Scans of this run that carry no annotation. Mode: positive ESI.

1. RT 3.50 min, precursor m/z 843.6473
478.0884, 2; 543.4382, 1; 571.4792, 3
572.4717, 1; 702.5602, 1; 730.5686, 1
801.6984, 1; 810.5991, 1; 814.0820, 1
826.6399, 1; 843.6525, 100

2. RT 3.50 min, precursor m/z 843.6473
72.0785, 2; 86.0959, 1; 99.0807, 2
144.1339, 1; 422.8162, 1; 585.4911, 1
603.4973, 3; 615.4059, 2; 616.4464, 1
670.5718, 1; 761.6119, 1; 781.6090, 2
799.6247, 1; 839.9651, 1; 840.1355, 1
843.6511, 100

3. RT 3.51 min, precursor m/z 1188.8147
334.1723, 1; 579.7151, 1; 615.3480, 1
1041.7638, 1; 1042.7246, 1; 1182.6671, 1
1182.8098, 1; 1188.8240, 100

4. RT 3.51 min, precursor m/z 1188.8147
203.1225, 2; 319.1987, 1; 335.2037, 1
416.1744, 1; 439.8423, 1; 447.2626, 1
472.2909, 1; 492.2838, 1; 501.2562, 1
503.3085, 1; 569.3399, 1; 604.3556, 1
615.3518, 1; 683.3701, 1; 708.0159, 1
728.5515, 1; 794.4801, 1; 826.6100, 1
928.6851, 1; 997.7314, 1; 1041.7583, 2
1161.8330, 1; 1181.1676, 1; 1188.8221, 100

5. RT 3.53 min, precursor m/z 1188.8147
222.1152, 2; 929.1309, 1; 980.0616, 1
1126.7540, 1; 1150.3098, 1; 1176.9427, 1
1182.2517, 1; 1188.8215, 100

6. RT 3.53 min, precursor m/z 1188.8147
117.0902, 4; 265.1097, 2; 943.6671, 1
1041.7620, 2; 1093.4211, 1; 1120.4718, 1
1170.7705, 1; 1181.3518, 1; 1183.1831, 1
1184.3446, 1; 1186.1451, 2; 1186.8568, 1
1188.8243, 100

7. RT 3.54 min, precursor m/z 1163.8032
1145.7885, 3; 1156.6747, 1; 1163.8086, 100

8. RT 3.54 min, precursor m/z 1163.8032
263.2714, 1; 477.2719, 3; 661.4088, 2
902.6430, 2; 970.7360, 1; 972.0455, 1
1050.9358, 1; 1120.7399, 1; 1134.0540, 2
1163.8069, 100

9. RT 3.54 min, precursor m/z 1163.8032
543.2935, 2; 643.3826, 2; 657.4125, 3
657.5332, 1; 661.3771, 2; 661.4012, 1
665.3624, 4; 702.5516, 2; 787.6241, 2
972.7045, 2; 1006.5982, 1; 1145.8136, 2
1148.8016, 6; 1156.7095, 1; 1163.8088, 100

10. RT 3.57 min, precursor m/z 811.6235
580.4709, 1; 599.4881, 1; 605.2352, 2
698.5506, 1; 699.5394, 1; 743.2205, 1
811.6301, 100

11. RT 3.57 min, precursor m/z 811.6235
72.0797, 2; 231.1741, 2; 266.9919, 1
308.1647, 2; 500.4107, 1; 537.4625, 1
553.4618, 1; 555.4820, 1; 599.4761, 4
599.6833, 1; 600.4654, 3; 643.9727, 2
652.5358, 3; 653.5537, 1; 680.5389, 1
681.5306, 1; 698.5411, 23; 698.6599, 2
699.0136, 1; 699.5438, 4; 700.5484, 1
767.6442, 1; 768.6191, 2; 794.6353, 1
811.6278, 100

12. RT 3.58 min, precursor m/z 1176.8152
437.2807, 1; 1134.7631, 1; 1169.6565, 1
1170.4016, 1; 1171.9878, 1; 1173.4215, 2
1176.8213, 100

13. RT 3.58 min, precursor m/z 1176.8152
451.2149, 1; 697.3736, 1; 738.0419, 1
798.2357, 1; 852.4673, 1; 872.6292, 1
1132.7826, 1; 1169.6211, 1; 1170.1062, 1
1176.8201, 100

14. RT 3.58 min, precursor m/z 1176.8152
223.0985, 1; 403.2298, 2; 491.2789, 2
513.2733, 2; 535.2952, 1; 578.3065, 1
673.3782, 1; 679.3676, 2; 853.8808, 1
868.7065, 1; 884.6565, 2; 916.6566, 1
924.7165, 1; 941.2347, 1; 946.6282, 1
985.7644, 1; 1029.7666, 2; 1134.3112, 1
1170.1180, 1; 1170.2715, 1; 1170.5081, 1
1171.1481, 1; 1176.8209, 100

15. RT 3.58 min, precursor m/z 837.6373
162.0927, 1; 832.6874, 1; 837.6437, 100

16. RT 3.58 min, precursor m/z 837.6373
140.0706, 1; 260.0542, 1; 394.2419, 1
526.4217, 1; 579.4797, 1; 625.4980, 1
678.5198, 1; 724.5583, 1; 725.5552, 1
837.6426, 100

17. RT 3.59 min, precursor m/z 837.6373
86.1001, 1; 140.0621, 1; 312.8138, 1
352.2104, 1; 361.2015, 1; 362.2010, 1
526.4127, 1; 579.4767, 1; 606.5097, 1
625.4888, 2; 626.4880, 2; 678.5574, 3
679.5529, 1; 681.5254, 1; 681.5512, 1
706.5365, 1; 723.5660, 1; 724.5555, 10
725.5590, 6; 726.5685, 2; 793.6342, 1
794.6091, 1; 794.6509, 1; 837.6420, 100

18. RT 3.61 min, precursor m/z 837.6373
117.0864, 2; 613.7308, 1; 833.0245, 1
834.7921, 1; 837.6420, 100

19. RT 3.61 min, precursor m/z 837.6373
389.2516, 1; 625.4763, 2; 678.5466, 2
798.4531, 1; 837.6412, 100

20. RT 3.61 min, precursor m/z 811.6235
568.9196, 1; 673.2267, 1; 698.5524, 1
699.5580, 1; 807.3871, 1; 808.4486, 1
808.8321, 1; 811.6268, 100

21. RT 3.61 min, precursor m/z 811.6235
698.5218, 3; 698.5891, 1; 806.6210, 1
807.3085, 1; 811.6281, 100

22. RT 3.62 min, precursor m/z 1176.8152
816.4604, 2; 940.8116, 1; 1052.3135, 3
1134.3921, 1; 1135.8960, 1; 1163.8103, 1
1172.2495, 1; 1173.5948, 1; 1176.8199, 100

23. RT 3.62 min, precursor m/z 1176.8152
173.9540, 2; 564.2799, 2; 681.5132, 1
855.7067, 2; 886.6957, 1; 898.6489, 2
905.7734, 2; 916.6506, 2; 1030.7776, 1
1158.8040, 2; 1170.5336, 1; 1176.8239, 100

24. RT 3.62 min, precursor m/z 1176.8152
59.0477, 2; 168.0986, 3; 433.2406, 4
472.2909, 1; 567.2716, 2; 614.3705, 1
647.3615, 2; 656.5227, 1; 682.3710, 2
697.4113, 2; 792.2671, 2; 852.4533, 2
886.6958, 1; 985.7372, 3; 986.7200, 3
1030.7220, 2; 1069.6713, 1; 1111.8076, 1
1132.7699, 2; 1133.8204, 2; 1158.7922, 1
1172.8680, 1; 1173.9668, 2; 1174.8556, 1
1176.8165, 100

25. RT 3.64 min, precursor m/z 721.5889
565.4446, 1; 718.1544, 1; 719.0905, 1
721.5929, 100

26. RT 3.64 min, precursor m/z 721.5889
404.2262, 1; 678.1813, 1; 704.3046, 1
717.9353, 1; 721.5952, 100

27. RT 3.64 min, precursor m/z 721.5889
57.0678, 1; 339.3235, 2; 365.2539, 1
382.2917, 1; 721.5931, 100

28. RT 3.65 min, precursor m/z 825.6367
57.0690, 1; 239.1314, 1; 271.1034, 2
567.4935, 1; 594.5076, 1; 613.4886, 1
614.4995, 1; 667.5497, 1; 712.5465, 1
712.5781, 1; 713.5711, 1; 721.6095, 2
722.5848, 1; 780.5259, 1; 781.5994, 1
798.8528, 1; 798.9296, 2; 821.4487, 1
825.6416, 100

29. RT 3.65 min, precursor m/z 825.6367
85.1009, 3; 219.1410, 1; 350.1694, 1
352.2160, 2; 362.2072, 1; 378.1865, 1
418.2458, 1; 546.4975, 1; 567.3290, 1
567.4883, 2; 613.4896, 5; 613.5486, 1
614.5070, 1; 614.5252, 1; 615.4938, 1
666.5469, 3; 667.5485, 4; 668.5267, 2
668.5522, 1; 694.5376, 1; 708.4778, 1
712.5571, 14; 712.7097, 1; 713.5682, 6
714.5602, 2; 721.5863, 6; 762.4805, 1
767.6546, 1; 781.6247, 1; 782.6146, 1
807.6052, 2; 819.5865, 1; 821.7361, 1
825.6429, 100

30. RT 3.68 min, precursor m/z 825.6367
341.2770, 1; 500.5586, 2; 613.4983, 2
712.5606, 2; 721.6155, 1; 825.6439, 100

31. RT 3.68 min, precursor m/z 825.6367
231.1638, 4; 273.1803, 2; 437.0774, 1
500.4581, 1; 599.5067, 1; 613.5053, 1
614.4742, 1; 712.5512, 5; 721.5851, 3
782.2507, 7; 825.6381, 100

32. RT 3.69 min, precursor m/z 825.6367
59.0481, 4; 85.1026, 11; 227.0642, 1
345.1912, 7; 352.2158, 1; 514.4479, 5
599.5043, 4; 613.4734, 6; 613.5057, 3
614.4911, 6; 666.5531, 13; 666.5822, 4
667.5729, 4; 672.5352, 1; 694.5382, 2
695.5264, 6; 711.5911, 3; 712.5632, 8
712.8259, 1; 713.5571, 3; 713.5938, 1
714.5755, 3; 721.5862, 8; 721.6213, 9
722.1172, 3; 722.7120, 3; 783.6426, 4
807.6124, 3; 821.3885, 1; 823.8297, 1
825.6422, 100

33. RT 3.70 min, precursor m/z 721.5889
721.2347, 1; 721.5029, 1; 721.5958, 100
721.7737, 1; 721.8049, 1

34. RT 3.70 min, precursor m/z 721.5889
59.0613, 1; 721.5932, 100

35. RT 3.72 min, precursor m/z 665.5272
609.3950, 1; 665.5338, 100

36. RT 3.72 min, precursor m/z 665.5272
496.2895, 1; 553.3519, 1; 554.3671, 1
609.3763, 1; 609.4060, 1; 610.3981, 1
612.4272, 1; 625.2046, 1; 661.7286, 1
661.8676, 1; 662.0399, 1; 665.5327, 100

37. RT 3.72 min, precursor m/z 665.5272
57.0708, 11; 126.0939, 4; 283.2608, 8
284.2631, 3; 384.1404, 3; 440.2072, 7
441.2011, 7; 496.2730, 6; 497.2700, 11
498.2793, 4; 547.6059, 1; 552.3350, 3
559.5264, 1; 639.2159, 1; 661.4761, 2
665.5312, 100

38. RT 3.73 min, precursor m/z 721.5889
59.0609, 6; 60.0619, 1; 251.8446, 1
562.0097, 2; 721.5943, 100

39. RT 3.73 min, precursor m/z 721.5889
59.0600, 37; 60.0548, 6; 409.2349, 2
425.2716, 1; 450.0169, 1; 484.3760, 1
721.5930, 100

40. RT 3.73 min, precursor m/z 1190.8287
771.6268, 1; 941.5987, 1; 1043.7412, 1
1178.3878, 2; 1183.0649, 1; 1188.7540, 1
1190.8318, 100

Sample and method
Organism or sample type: Antarctic bacteria
Acquired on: Agilent QTOF
Sample: treatment: sodium nitroprusside (SNP); medium: ISP4
Data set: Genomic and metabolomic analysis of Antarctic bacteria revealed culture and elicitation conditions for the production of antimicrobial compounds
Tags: Metabolome, Antarctic, Bacteria
